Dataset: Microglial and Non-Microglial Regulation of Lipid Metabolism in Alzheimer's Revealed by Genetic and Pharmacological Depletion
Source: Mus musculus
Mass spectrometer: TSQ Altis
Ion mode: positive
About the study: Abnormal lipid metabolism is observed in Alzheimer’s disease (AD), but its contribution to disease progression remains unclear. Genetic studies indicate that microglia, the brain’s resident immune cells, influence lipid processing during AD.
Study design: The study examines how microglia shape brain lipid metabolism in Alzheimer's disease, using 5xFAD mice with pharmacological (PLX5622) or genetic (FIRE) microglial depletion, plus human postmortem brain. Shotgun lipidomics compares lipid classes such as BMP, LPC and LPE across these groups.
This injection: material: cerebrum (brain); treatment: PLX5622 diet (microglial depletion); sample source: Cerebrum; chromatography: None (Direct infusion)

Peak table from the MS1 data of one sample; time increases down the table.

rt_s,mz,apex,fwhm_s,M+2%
10,588.9,6.8e4,5,-
10,686.2,5.4e4,10,-
11,557.5,2.1e5,7,-
11,502.6,1.8e5,3,-
11,593.1,9.5e4,7,-
11,700.6,3.9e4,10,-
11,777.8,2.5e4,7,-
12,487.3,7.8e4,7,-
13,614.8,2.9e5,8,-
13,617.0,1.2e5,7,-
13,494.3,1.2e5,3,-
13,521.4,9.2e4,7,-
13,621.9,7.6e4,6,-
13,539.0,5.2e4,8,-
13,822.2,3.6e4,10,-
13,685.7,3.0e4,4,-
13,583.7,3.2e5,3,-
13,705.0,5.3e4,5,-
13,820.5,2.9e4,4,-
13,821.8,2.7e4,7,-
14,484.2,1.5e5,3,-
14,828.3,3.0e4,3,-
